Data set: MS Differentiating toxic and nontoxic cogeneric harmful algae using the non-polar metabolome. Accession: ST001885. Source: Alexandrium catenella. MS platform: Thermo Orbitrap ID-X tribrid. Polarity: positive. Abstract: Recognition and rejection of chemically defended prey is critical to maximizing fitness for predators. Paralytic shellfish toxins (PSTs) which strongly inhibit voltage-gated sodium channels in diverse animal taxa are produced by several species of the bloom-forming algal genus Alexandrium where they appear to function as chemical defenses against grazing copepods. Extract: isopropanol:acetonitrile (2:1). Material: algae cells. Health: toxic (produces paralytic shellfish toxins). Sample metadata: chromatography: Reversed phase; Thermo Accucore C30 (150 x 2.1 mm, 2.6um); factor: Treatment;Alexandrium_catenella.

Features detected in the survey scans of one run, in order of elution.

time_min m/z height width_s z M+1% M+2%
6.69 948.729 1.5e6 8 1 75 -
6.69 766.656 1.5e6 3 1 41 -
6.69 842.630 1.4e6 3 1 66 -
6.69 928.703 1.2e6 4 1 70 -
6.69 814.620 1.2e6 5 - - -
6.69 931.722 1.1e6 9 - - -
6.69 740.640 9.4e5 3 1 41 -
6.69 750.559 8.0e5 13 1 57 -
6.69 962.723 7.3e5 3 - - -
6.69 904.761 6.9e5 3 1 51 -
6.69 764.575 6.6e5 10 - - -
6.69 894.661 6.3e5 4 1 83 -
6.69 910.692 4.9e5 2 - - -
6.69 998.781 4.8e5 6 1 49 -
6.69 1186.943 4.4e5 3 1 85 -
6.69 998.745 4.0e5 10 - - -
6.70 954.718 1.4e6 9 1 80 -
6.70 852.729 8.9e5 3 1 60 -
6.70 1024.797 6.0e5 3 1 73 -
6.70 994.723 5.2e5 3 - - -
6.70 1485.079 4.0e5 3 1 93 -
6.71 1190.917 3.5e6 4 1 65 31
6.71 772.573 1.3e6 5 1 51 -
6.71 1801.355 1.1e6 2 1 81 62
6.71 788.640 4.5e5 4 1 60 -
6.71 1585.069 4.1e5 3 1 112 -
6.72 806.630 2.1e6 3 1 59 15
6.72 800.604 1.8e6 6 1 58 -
6.72 786.588 1.3e6 4 - - -
6.72 783.648 9.4e5 7 - - -
6.72 1272.838 7.4e5 3 1 61 -
6.72 815.623 7.0e5 6 - - -
6.72 886.620 3.8e5 6 - - -
6.73 1138.834 2.1e6 3 1 69 26
6.73 888.572 1.9e6 4 1 34 -
6.73 1826.457 5.3e5 2 - - -
6.74 1787.419 2.5e6 3 1 115 88
6.74 1238.865 1.8e6 3 1 72 27
6.74 1289.865 1.5e6 3 1 71 29
6.74 1761.403 1.5e6 3 1 127 81
